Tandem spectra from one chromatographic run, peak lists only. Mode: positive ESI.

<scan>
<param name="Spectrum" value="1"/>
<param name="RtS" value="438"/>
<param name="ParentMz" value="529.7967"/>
<mass>131.0925 142.0879 152.1088 156.1359 163.1501 164.1068 166.0988 168.0332 196.1307 210.1069 222.1873 283.2116 293.2377 431.2792 436.7373 439.7516 442.0709 445.7432 448.7659 455.3289 468.2609 476.3514 477.3561 478.3645 479.3649 483.1862 483.2319 494.3561 495.2666 512.3776 523.3058 526.3845 527.3701 527.3956 527.8130 529.7948</mass>
<rel_int>4 4 6 5 4 4 4 4 8 4 8 4 5 3 7 4 4 4 4 5 4 10 14 10 5 10 4 4 4 12 4 11 4 14 22 100</rel_int>
</scan>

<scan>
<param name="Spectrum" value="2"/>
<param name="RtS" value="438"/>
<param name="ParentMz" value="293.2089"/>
<mass>145.0511 149.1009 152.0607 158.9597 160.1322 161.1375 170.9948 214.0368 218.9503 226.2484 226.9518 239.0448 247.9886 261.1137 273.2104 286.1565 291.1233 291.1980 293.2083</mass>
<rel_int>6 7 6 13 8 6 5 7 6 6 6 6 9 6 6 6 5 16 100</rel_int>
</scan>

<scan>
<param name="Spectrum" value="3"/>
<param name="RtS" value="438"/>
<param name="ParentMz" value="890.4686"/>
<mass>190.0889 220.0914 238.0858 269.0945 284.1569 287.1133 316.1099 322.1429 341.1833 350.8990 360.1129 497.2084 584.7753 625.3669 649.3264 651.3260 662.3158 662.3531 663.3266 691.6076 769.3467 770.3558 771.4254 781.4776 793.3781 823.6172 828.4595 830.4715 846.4693 847.4149 858.3939 858.9012 873.4698 878.3919 888.0680 890.4630</mass>
<rel_int>7 6 6 7 6 5 6 5 6 6 7 6 9 5 9 6 9 6 6 6 6 6 7 6 6 6 8 8 10 8 6 5 6 6 6 100</rel_int>
</scan>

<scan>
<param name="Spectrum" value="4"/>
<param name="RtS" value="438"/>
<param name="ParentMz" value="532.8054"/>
<mass>123.1132 135.0826 151.1051 156.1469 179.1814 211.1553 222.1828 238.1394 250.1904 253.0758 263.1275 337.1883 363.2637 370.6999 376.6976 418.2219 437.2512 462.2858 466.6947 483.1861 494.2798 494.7928 497.2883 500.3597 504.2491 512.3297 512.3636 521.1150 523.3071 529.4391 529.7139 529.7960 530.2985 530.7972 531.3024 532.8091</mass>
<rel_int>6 6 8 5 6 7 9 7 8 6 9 6 9 5 6 8 11 8 6 8 17 7 6 6 7 6 14 6 6 7 7 90 100 40 19 30</rel_int>
</scan>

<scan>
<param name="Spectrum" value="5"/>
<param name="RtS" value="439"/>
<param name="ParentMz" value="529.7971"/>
<mass>123.1178 125.0968 131.0812 156.1397 161.1324 196.1318 211.1424 222.1835 322.2284 325.2553 363.2647 392.3060 432.2204 436.7430 437.2411 439.2089 440.1979 454.3288 476.3477 477.3541 478.3629 483.1905 494.2769 494.3660 494.4010 512.3801 513.3795 520.2872 522.3146 526.3870 527.3894 527.8128 529.7954</mass>
<rel_int>2 3 2 2 3 4 3 5 2 2 3 2 2 3 3 2 2 2 3 6 2 4 3 2 2 2 2 2 2 7 7 4 100</rel_int>
</scan>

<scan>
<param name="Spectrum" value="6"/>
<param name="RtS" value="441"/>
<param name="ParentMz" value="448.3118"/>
<mass>52.9999 112.9866 137.0044 152.1022 164.9157 171.0596 186.0983 190.0722 192.0864 193.0857 195.1570 226.1196 249.0912 254.0611 292.1901 306.0986 311.8566 317.1718 347.2567 363.2311 366.1537 384.2043 386.7039 395.2029 395.7110 414.7188 425.2738 440.2269 445.2813 445.3376 445.7325 446.2293 446.2771 446.3108 446.7338 448.3126</mass>
<rel_int>22 25 23 20 19 38 20 22 21 25 20 19 23 21 22 20 21 20 24 19 19 22 25 21 23 23 19 19 21 19 77 92 19 22 19 100</rel_int>
</scan>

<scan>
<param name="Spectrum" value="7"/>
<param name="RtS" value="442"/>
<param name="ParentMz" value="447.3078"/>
<mass>80.9211 101.0583 134.0984 147.0665 155.0743 213.0913 215.1269 222.0797 229.0828 238.0837 247.8191 251.3026 253.0882 264.9284 267.1067 302.1665 306.1300 334.1440 362.3632 363.1667 363.2198 367.2323 373.3443 376.6702 384.6727 386.7090 387.2062 392.1523 404.7648 405.1413 411.0309 414.7310 421.2138 431.2126 445.7311 447.3077</mass>
<rel_int>2 2 3 2 2 2 2 2 2 2 2 2 3 2 3 2 2 3 2 3 2 2 2 2 2 3 2 2 2 2 2 2 2 2 21 100</rel_int>
</scan>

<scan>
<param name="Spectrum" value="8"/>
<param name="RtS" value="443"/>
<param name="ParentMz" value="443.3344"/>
<mass>98.0737 121.1047 179.1092 194.0659 195.0708 222.0886 223.0684 242.0912 271.1561 278.1236 298.1269 309.1284 322.1426 328.1498 329.2431 330.6779 349.1470 354.1890 363.1516 369.2029 369.2487 371.9804 374.2061 377.2575 381.1873 391.2345 396.1824 402.2087 416.7762 423.7199 426.3293 429.2147 441.0375 441.2298 441.3057 443.3338</mass>
<rel_int>24 25 24 32 31 24 25 22 45 23 24 25 28 28 25 33 28 28 22 29 31 27 27 27 23 31 23 43 26 30 23 26 26 23 25 100</rel_int>
</scan>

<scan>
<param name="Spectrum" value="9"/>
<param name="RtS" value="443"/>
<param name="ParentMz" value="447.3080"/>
<mass>123.1148 125.0345 154.9232 180.0534 192.0519 196.0812 213.1059 215.0861 231.1267 232.1345 249.0834 259.7935 260.0919 274.1815 275.2173 280.0986 291.1503 306.1476 317.1472 319.1564 328.6548 333.1220 341.1942 361.4282 368.1865 385.8369 386.2093 397.6972 412.8124 424.2138 427.3327 438.2228 445.3572 445.7318 445.7973 447.3070</mass>
<rel_int>2 2 2 2 2 3 2 2 2 2 2 2 2 2 2 2 2 2 2 2 2 2 2 2 2 2 2 2 2 2 2 2 2 21 2 100</rel_int>
</scan>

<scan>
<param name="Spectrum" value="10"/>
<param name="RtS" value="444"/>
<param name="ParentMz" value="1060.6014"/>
<mass>100.1143 157.1057 180.1282 195.1043 218.1116 226.9482 301.1435 315.1727 362.1966 364.1081 386.1419 403.2649 406.7333 455.2052 478.2310 530.3137 537.3904 552.1893 563.3237 564.3860 621.8330 644.3151 729.8303 867.9238 914.9139 977.3135 991.2806 1029.6345 1042.6239 1055.0715 1055.6261 1056.6249 1056.7853 1057.6257 1058.5948 1060.6078</mass>
<rel_int>8 9 9 6 7 7 7 7 6 6 7 6 6 6 6 6 7 6 6 7 7 6 6 7 6 7 8 7 7 7 67 58 9 38 100 34</rel_int>
</scan>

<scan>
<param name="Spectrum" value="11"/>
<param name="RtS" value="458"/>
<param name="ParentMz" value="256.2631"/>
<mass>59.9158 72.0923 111.0846 113.0651 114.1235 116.1071 131.0901 141.9021 142.0183 144.8594 159.0851 164.0787 165.1690 166.1577 188.9847 191.9979 200.1983 202.9258 204.7641 205.1431 210.1934 214.9209 220.0854 222.0561 226.1389 232.0596 240.2617 243.7726 250.9968 254.2549 254.2803 256.2636</mass>
<rel_int>1 1 1 1 1 2 1 1 1 2 1 1 1 1 1 1 1 1 2 1 1 1 1 1 1 1 2 1 1 1 1 100</rel_int>
</scan>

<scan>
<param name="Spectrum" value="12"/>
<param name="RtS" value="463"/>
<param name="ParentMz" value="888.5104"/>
<mass>115.0353 226.9527 242.1906 250.0929 254.8996 286.0892 302.1149 343.2045 372.9218 373.2140 386.2283 406.3323 424.3802 449.2298 463.2445 486.8875 492.3207 493.3420 543.2983 576.9477 627.3792 675.8146 704.4053 719.1603 750.3933 766.3909 769.4553 770.4542 772.7676 790.9025 813.2156 826.5004 827.6259 832.6833 875.9695 888.5079</mass>
<rel_int>2 3 3 2 2 2 2 2 2 2 3 3 2 2 2 2 2 4 2 2 3 2 2 2 2 4 10 5 3 2 2 3 2 2 2 100</rel_int>
</scan>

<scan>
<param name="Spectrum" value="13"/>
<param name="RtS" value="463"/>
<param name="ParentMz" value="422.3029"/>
<mass>66.9605 114.0428 130.0736 134.0599 151.0440 153.0603 175.1313 177.0910 178.0669 195.0711 208.0810 218.0648 219.1358 222.0473 222.0923 224.1161 230.0902 256.1243 288.1036 288.9247 289.9259 290.1156 292.0647 298.1225 308.1366 309.1393 316.1316 317.0235 362.1628 372.0308 375.1889 382.2025 419.2816 419.7438 420.7230 422.3033</mass>
<rel_int>5 7 6 5 6 5 8 5 5 10 6 5 6 6 5 5 5 7 7 14 5 10 5 7 5 6 7 6 5 8 7 6 6 5 6 100</rel_int>
</scan>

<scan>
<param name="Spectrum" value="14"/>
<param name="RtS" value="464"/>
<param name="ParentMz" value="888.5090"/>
<mass>143.0997 188.0014 189.0890 226.9511 228.1445 234.0895 243.9408 268.1489 288.9195 302.1188 306.1099 367.2424 381.2853 408.8641 422.3109 448.1934 462.2604 472.9069 521.2248 574.2698 612.8004 651.8451 660.8184 714.7703 732.2693 769.4470 787.4492 789.4993 812.0253 815.4202 826.4908 827.5239 844.5118 867.5797 870.4878 888.5102</mass>
<rel_int>3 3 3 3 3 3 3 3 3 3 3 3 3 3 4 3 4 3 3 3 3 3 3 3 3 6 4 3 3 3 5 3 3 3 5 100</rel_int>
</scan>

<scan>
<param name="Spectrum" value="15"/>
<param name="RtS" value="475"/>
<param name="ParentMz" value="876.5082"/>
<mass>49.9532 110.8770 120.0318 134.0941 158.9595 196.1341 211.0569 238.0887 245.1758 278.0705 306.1649 320.1455 331.9208 339.1899 366.1386 378.8402 409.2375 422.1770 453.2328 458.1992 472.2266 473.1612 478.2657 493.3282 495.2972 572.8243 592.3694 691.3768 757.4495 758.4488 786.9664 855.4628 858.5622 874.4904 874.5062 876.5102</mass>
<rel_int>11 8 10 8 10 8 8 11 9 8 16 9 9 8 9 8 9 9 8 8 10 9 8 9 8 8 8 11 26 12 9 8 8 11 12 100</rel_int>
</scan>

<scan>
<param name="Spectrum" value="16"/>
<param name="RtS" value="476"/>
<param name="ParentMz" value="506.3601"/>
<mass>116.0621 160.1109 163.0403 194.0606 222.0977 231.0965 238.1841 243.9405 255.2587 270.2413 288.2272 305.9180 314.1773 338.8494 358.1911 362.2158 371.6700 372.1881 379.0652 389.1927 390.2047 392.2433 396.2303 407.1631 419.1813 436.9849 448.3168 449.3228 450.3228 463.3344 499.2381 502.3711 503.3720 504.2874 504.4233 506.3603</mass>
<rel_int>2 4 3 2 2 2 3 3 3 2 2 2 3 3 2 2 3 2 2 3 9 2 2 2 2 2 5 4 4 2 3 2 2 5 2 100</rel_int>
</scan>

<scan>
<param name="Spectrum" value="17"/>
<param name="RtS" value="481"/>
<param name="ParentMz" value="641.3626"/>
<mass>111.0405 128.9457 150.9388 153.0537 171.0624 203.1044 208.0751 215.0715 232.0898 247.1649 306.1476 310.1231 310.1652 312.1838 344.1967 355.2537 369.2374 376.3228 377.1572 392.1721 402.0984 418.8714 422.1526 422.2426 435.2101 435.9411 437.8712 440.8789 520.2892 568.4603 571.3299 592.3019 601.2990 638.1921 639.4083 641.3649</mass>
<rel_int>5 6 6 5 6 5 8 6 5 5 6 6 5 6 6 7 5 6 5 5 5 5 6 5 5 7 9 5 5 6 5 7 5 6 6 100</rel_int>
</scan>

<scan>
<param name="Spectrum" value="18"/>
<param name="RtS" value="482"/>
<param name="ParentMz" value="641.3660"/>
<mass>142.0755 158.9672 178.0669 183.1295 196.0563 234.1136 243.1175 244.1519 248.0858 249.0961 266.1026 277.1423 277.1721 284.1938 300.2016 303.1189 356.1772 363.1481 364.2526 370.8723 389.1632 392.1724 408.2481 409.2701 416.8173 430.9197 431.2792 476.1837 506.4188 519.3492 573.1917 576.3072 584.2412 596.0618 625.2723 641.3639</mass>
<rel_int>4 6 5 5 5 5 5 6 5 5 5 5 5 4 4 4 4 5 5 5 4 5 5 5 5 5 5 6 5 5 4 4 5 5 5 100</rel_int>
</scan>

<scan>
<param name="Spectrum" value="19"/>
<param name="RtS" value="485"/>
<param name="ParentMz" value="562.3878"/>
<mass>149.0984 176.1519 196.0840 208.0723 208.9747 220.9335 227.1622 244.1362 256.1720 258.2626 285.9981 288.1663 292.1427 293.1675 311.2176 315.1834 323.1867 337.1881 338.1902 344.2284 346.1929 347.2030 362.9297 369.6927 380.9933 385.8370 399.8990 430.9144 478.2722 481.3418 514.6655 514.9861 530.3649 560.3388 560.3755 562.3864</mass>
<rel_int>2 1 2 1 2 2 1 1 2 2 2 2 2 1 1 1 1 2 1 1 5 1 1 1 2 1 1 2 2 2 2 2 1 2 2 100</rel_int>
</scan>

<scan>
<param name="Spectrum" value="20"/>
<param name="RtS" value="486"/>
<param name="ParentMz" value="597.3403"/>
<mass>140.0612 145.0941 150.0671 158.9595 175.1206 175.9987 177.0352 201.0928 215.0669 216.0704 217.0871 223.0506 231.1085 234.1560 262.0889 278.2099 278.8942 288.0480 293.2049 306.0883 317.2748 330.2478 386.1693 394.3190 396.1706 434.4754 450.6605 465.3282 467.2835 478.2005 506.6648 517.3416 539.3251 557.2394 593.8623 597.3396</mass>
<rel_int>2 2 3 2 2 3 3 2 2 2 2 2 3 2 2 2 3 2 4 3 2 3 3 2 2 3 3 2 2 2 2 2 3 3 2 100</rel_int>
</scan>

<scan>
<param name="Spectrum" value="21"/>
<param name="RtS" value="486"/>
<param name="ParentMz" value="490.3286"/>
<mass>133.9791 139.0550 163.9664 192.0888 199.1474 204.1039 217.0753 220.9349 226.0836 288.9232 292.1052 316.1025 328.2364 350.1407 351.1432 351.9118 357.1391 358.4039 368.1368 371.7886 377.2692 379.1618 381.2767 403.1570 417.3901 430.1554 437.3341 438.1960 438.2377 443.1843 449.7062 470.3731 487.3526 488.3779 490.3312</mass>
<rel_int>7 6 6 7 6 7 6 7 9 14 6 7 8 7 6 8 7 7 8 6 7 7 5 6 7 6 6 8 6 6 8 7 6 7 100</rel_int>
</scan>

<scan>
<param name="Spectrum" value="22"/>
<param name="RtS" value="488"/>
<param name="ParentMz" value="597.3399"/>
<mass>106.9537 109.1049 139.1136 169.0639 196.1396 212.1366 226.9419 259.0958 269.8684 275.0877 292.8947 296.9138 299.1814 307.1089 319.1207 319.2025 352.2579 354.0916 371.1709 446.7735 460.7031 464.2939 479.0232 483.3713 484.8908 493.7171 513.3702 519.2398 531.5011 543.6595 564.1313 571.0061 594.4248 594.8859 595.3400 597.3370</mass>
<rel_int>4 4 4 4 4 3 3 3 3 5 4 4 3 4 3 4 4 4 4 4 4 4 3 4 3 5 4 5 3 5 4 4 4 4 6 100</rel_int>
</scan>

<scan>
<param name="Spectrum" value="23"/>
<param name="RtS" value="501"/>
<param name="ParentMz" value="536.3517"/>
<mass>107.9688 144.1010 182.0672 200.9517 230.9179 235.0949 236.0785 248.1608 249.1054 253.0756 283.2248 284.1063 296.0983 299.2022 334.9479 338.1278 348.1549 368.3167 370.1825 370.3166 383.2378 401.1728 441.8864 453.8007 463.3040 464.1826 469.3249 475.3716 496.3209 524.0945 533.8346 534.3464 534.3972 534.4308 536.3488</mass>
<rel_int>6 5 6 6 5 5 5 6 5 5 6 5 5 5 6 7 5 7 5 5 7 5 5 6 6 6 5 5 5 10 6 6 5 5 100</rel_int>
</scan>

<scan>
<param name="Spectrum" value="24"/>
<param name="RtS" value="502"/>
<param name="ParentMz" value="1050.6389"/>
<mass>158.9625 208.1124 220.9423 226.9479 289.1603 303.1152 332.1565 344.1007 420.6817 423.2613 423.3760 448.3236 484.4660 518.8501 520.3738 521.3744 522.2146 522.3738 524.3542 553.2537 554.3848 558.2855 565.2666 579.2248 603.2886 625.4360 644.3353 681.8858 697.4340 703.2167 796.2558 851.5267 902.5314 936.7189 952.3091 1039.5756</mass>
<rel_int>9 9 12 17 9 11 8 9 11 10 9 14 11 8 100 21 8 25 8 28 9 8 8 8 8 9 8 10 9 8 11 9 8 9 9 9</rel_int>
</scan>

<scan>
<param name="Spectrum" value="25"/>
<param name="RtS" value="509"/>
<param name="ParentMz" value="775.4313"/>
<mass>107.0528 156.1371 185.0956 189.1354 191.1029 224.0627 226.9406 238.0921 253.1299 260.8728 278.9445 298.9239 301.1335 310.1971 332.3058 336.2682 347.2166 362.8679 371.1760 383.6749 398.2139 399.2082 400.2126 401.2124 402.2111 444.1491 451.2275 502.1646 545.1511 575.1235 689.8665 730.2238 740.9379 772.3840 773.2827 775.4310</mass>
<rel_int>8 7 9 12 7 11 8 9 8 8 7 10 8 8 9 9 10 8 8 8 8 100 46 12 9 8 8 7 9 13 10 13 9 8 9 8</rel_int>
</scan>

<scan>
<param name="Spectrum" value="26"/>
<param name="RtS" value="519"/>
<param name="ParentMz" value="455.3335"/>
<mass>117.0677 133.0938 140.0496 177.1121 185.1550 188.1021 189.0586 196.0730 198.8359 263.1372 264.9870 294.1054 318.1583 329.1314 333.6600 334.1983 346.1639 349.1399 354.2755 361.6971 366.1541 371.1675 374.2411 378.1823 386.1852 396.6702 400.3490 404.7171 407.2554 422.3729 424.2284 425.2415 441.3514 452.2737 453.2977 455.3341</mass>
<rel_int>9 10 9 8 7 11 8 7 12 8 8 11 9 9 7 8 8 13 9 11 11 9 8 9 7 7 10 9 8 8 8 8 8 7 15 100</rel_int>
</scan>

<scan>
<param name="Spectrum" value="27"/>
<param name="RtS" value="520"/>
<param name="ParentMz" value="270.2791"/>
<mass>101.0025 109.0968 117.9350 119.0203 135.0249 151.8671 152.0142 152.0509 153.0342 153.0546 154.0725 159.9449 169.0513 172.9758 179.1042 179.9415 181.0592 189.1628 195.0632 196.1317 199.0213 212.8681 213.8885 214.9988 217.1343 220.0777 221.8429 236.0758 236.2991 238.0908 239.0881 249.9262 252.1176 253.2090 260.1372 270.2796</mass>
<rel_int>5 5 4 5 5 4 5 6 4 6 6 6 5 4 4 5 6 4 4 5 6 6 6 5 6 18 4 5 4 45 5 4 7 6 6 100</rel_int>
</scan>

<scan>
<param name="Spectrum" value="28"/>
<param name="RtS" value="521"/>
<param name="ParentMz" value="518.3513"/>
<mass>142.0232 207.0719 210.0926 222.0995 232.0750 269.3102 281.1425 294.8638 313.1660 325.2762 361.2509 362.1100 380.3142 381.3279 385.8336 392.3106 395.2290 406.1842 407.2036 411.2173 448.3162 462.3243 473.8289 474.3055 507.8444 515.3539 516.3807 516.4194 518.3459</mass>
<rel_int>34 39 46 33 34 43 38 34 38 46 45 48 44 40 44 43 45 47 37 37 74 34 34 37 46 100 24 39 83</rel_int>
</scan>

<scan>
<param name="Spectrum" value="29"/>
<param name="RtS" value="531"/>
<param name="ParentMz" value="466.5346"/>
<mass>117.0204 158.9773 174.9865 177.0566 214.1562 237.1196 251.1294 268.1030 270.3071 279.1205 324.1966 329.8469 351.1324 352.8648 353.3024 356.3464 358.1481 365.0622 398.9010 410.8459 426.2108 427.2015 429.3349 431.8499 437.2055 445.3689 447.4095 463.2660 464.2517 464.3632 466.5338</mass>
<rel_int>6 6 5 6 6 5 5 7 4 5 5 5 5 6 6 5 6 4 5 5 6 5 5 5 5 5 6 6 5 4 100</rel_int>
</scan>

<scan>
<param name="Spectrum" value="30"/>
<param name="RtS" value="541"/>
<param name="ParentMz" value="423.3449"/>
<mass>132.9836 153.0513 158.9596 166.0628 172.0999 207.0115 209.0897 216.9263 217.9178 218.9196 220.9327 221.8307 256.1465 279.9721 288.9199 295.2224 304.2355 307.1513 348.8163 353.2161 356.8940 371.2096 392.7242 392.8701 394.0702 395.8341 398.8570 409.1934 415.2867 421.2388 423.3443</mass>
<rel_int>5 6 6 5 8 5 5 6 5 9 6 5 5 6 26 5 7 5 5 6 5 5 6 6 6 6 7 6 5 8 100</rel_int>
</scan>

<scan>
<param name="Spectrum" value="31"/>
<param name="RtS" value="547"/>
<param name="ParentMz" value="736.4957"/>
<mass>170.9688 189.0696 200.1711 226.9432 231.1752 232.1021 262.9210 273.2203 292.0918 298.9099 345.1909 381.2770 386.2047 392.8900 396.3056 400.2296 430.9113 434.2186 437.6633 462.8462 466.2477 466.5227 495.2888 551.4230 552.7417 616.6038 693.9596 704.3682 708.3351 717.2935 718.5519 725.3805 728.9385 732.5591 733.2433 736.4985</mass>
<rel_int>5 8 7 10 8 6 8 6 6 8 8 6 6 8 10 5 5 7 7 7 6 6 6 8 6 7 8 5 7 7 6 8 6 6 6 100</rel_int>
</scan>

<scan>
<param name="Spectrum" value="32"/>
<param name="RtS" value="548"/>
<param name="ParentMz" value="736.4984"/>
<mass>64.9820 158.9598 178.0907 182.8521 226.9527 229.0738 246.1054 247.1180 283.8984 292.0984 306.8932 326.8965 379.3130 384.3100 389.0334 430.9308 453.2117 462.1653 498.9083 511.6809 523.6025 534.8835 535.3209 549.2284 568.8731 593.3726 667.8341 675.3898 677.4084 681.0339 681.8183 696.8455 698.8065 734.1215 734.4343 736.4958</mass>
<rel_int>9 9 9 10 14 10 10 10 10 15 9 11 13 10 10 8 9 10 11 11 8 9 8 11 9 8 9 9 9 9 9 9 9 9 8 100</rel_int>
</scan>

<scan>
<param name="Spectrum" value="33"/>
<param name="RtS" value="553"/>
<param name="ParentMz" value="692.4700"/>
<mass>159.1229 201.1665 218.1120 223.7768 228.9507 282.9005 284.9124 311.0635 336.9365 354.7855 356.9066 385.2306 403.7693 419.2340 420.8803 422.2391 424.9022 427.3170 430.9212 440.9005 450.2684 471.2635 481.2264 486.8678 492.8897 503.1374 535.2757 568.2477 625.4371 627.3996 635.7219 645.8477 681.3986 690.4103 690.4940 692.4714</mass>
<rel_int>7 7 8 7 7 12 6 8 8 8 6 9 7 7 12 6 12 6 8 7 7 6 6 6 6 6 7 7 7 10 6 7 7 10 6 100</rel_int>
</scan>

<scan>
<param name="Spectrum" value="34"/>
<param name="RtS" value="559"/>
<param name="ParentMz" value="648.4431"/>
<mass>158.9659 203.1300 226.9520 227.2133 247.1682 267.1783 273.2368 290.1530 310.2039 331.1203 332.8754 349.1809 362.9221 371.1484 376.8754 388.1942 398.2931 407.4042 444.8488 445.1644 446.1769 469.2736 483.0220 498.8918 502.3472 534.8886 536.3118 541.2639 543.4143 629.3698 632.4139 642.3823 645.1090 645.4174 646.4594 648.4427</mass>
<rel_int>3 3 7 3 3 3 3 3 3 4 3 3 4 3 3 3 3 3 3 3 4 3 3 5 3 3 5 3 3 3 3 3 3 3 3 100</rel_int>
</scan>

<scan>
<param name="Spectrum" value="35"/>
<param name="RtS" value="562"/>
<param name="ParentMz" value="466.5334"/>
<mass>132.9950 176.9320 184.8869 195.0626 195.1404 211.0049 219.0915 226.9483 227.1952 242.2895 243.2849 284.1030 301.8726 312.3209 322.1013 324.3827 340.2758 355.1299 362.9280 385.0243 388.2370 401.2731 403.1770 427.7278 428.6502 429.2726 463.3105 466.5333</mass>
<rel_int>3 3 2 3 3 3 3 2 4 3 3 3 3 3 3 4 3 2 2 3 3 2 3 3 3 3 3 100</rel_int>
</scan>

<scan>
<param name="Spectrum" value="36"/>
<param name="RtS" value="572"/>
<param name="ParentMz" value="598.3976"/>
<mass>107.9669 158.9616 215.9160 220.9367 226.9513 230.9273 265.9632 305.1355 327.2533 362.9152 374.3184 406.9545 422.2021 424.8889 430.9158 461.2380 461.2679 462.8601 463.8874 464.3676 465.2558 526.2798 534.8704 536.3442 540.6022 547.8307 556.0784 558.5590 560.3431 562.3659 562.8688 587.4207 593.2224 595.9230 596.4215 598.3970</mass>
<rel_int>7 13 6 7 16 6 6 7 5 12 8 6 7 12 8 5 5 5 7 7 5 6 6 8 6 7 6 6 6 5 6 7 6 20 7 100</rel_int>
</scan>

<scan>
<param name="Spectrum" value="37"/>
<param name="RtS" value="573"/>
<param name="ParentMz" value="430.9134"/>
<mass>137.1328 148.0627 157.8551 158.9638 184.1652 184.8865 226.9498 227.9538 228.9596 233.0520 245.1511 253.1043 275.1283 288.8966 294.9320 311.2809 316.1346 362.3825 372.3033 373.2101 395.2525 400.2137 421.2170 423.2576 429.3287</mass>
<rel_int>8 6 7 21 9 6 100 12 8 9 6 9 7 6 10 6 6 9 6 6 6 7 6 8 11</rel_int>
</scan>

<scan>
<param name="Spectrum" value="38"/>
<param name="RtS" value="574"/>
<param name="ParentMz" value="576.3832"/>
<mass>158.9622 164.0685 173.1118 256.0956 262.9156 304.1454 320.8833 337.7586 341.0841 344.1342 361.1763 362.2537 371.1599 466.2907 494.5804 507.1357 533.2375 563.6831 565.4138 565.8871 573.3915 573.8923 574.3948 574.8654 576.3875</mass>
<rel_int>18 10 9 9 9 11 9 12 10 10 9 9 13 7 8 8 9 9 8 9 10 16 18 19 100</rel_int>
</scan>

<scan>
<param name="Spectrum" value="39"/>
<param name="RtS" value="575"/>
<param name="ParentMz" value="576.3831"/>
<mass>99.1193 117.0893 173.0151 199.1252 226.9564 278.0809 285.7528 306.0017 313.8425 314.2587 321.2115 322.8687 331.2219 337.0935 355.8245 379.9067 382.3116 386.7645 412.1177 429.1042 439.1614 442.8679 443.8757 444.8665 484.7296 508.1493 519.0367 523.7400 533.7112 534.1159 553.3411 560.2934 565.3856 573.9051 574.4041 576.3828</mass>
<rel_int>4 5 4 5 15 5 5 4 4 5 4 6 5 6 5 4 4 5 5 6 4 8 4 4 4 4 5 4 6 4 4 5 5 8 5 100</rel_int>
</scan>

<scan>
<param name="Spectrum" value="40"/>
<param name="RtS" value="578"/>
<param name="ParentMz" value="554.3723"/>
<mass>184.8898 227.9581 257.1032 294.9322 308.1920 336.2573 340.2983 348.8911 363.9415 407.1956 420.8875 425.2460 466.8154 507.2615 508.1629 520.3253 524.8839 526.7778 528.9954 529.4853 532.3008 543.3729 550.6336 551.3902 551.5029 551.6945 551.8629 552.4006 554.3740</mass>
<rel_int>9 8 9 11 9 9 13 9 8 11 9 8 9 10 9 10 13 11 8 9 8 15 6 6 8 10 8 11 100</rel_int>
</scan>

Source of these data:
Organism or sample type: Cyanobacteria
MS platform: maXis
Preparation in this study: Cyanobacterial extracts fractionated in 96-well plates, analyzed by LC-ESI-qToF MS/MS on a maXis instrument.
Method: LC-ESI-qToF MS/MS, maXis
Dataset: Cyanobacteria
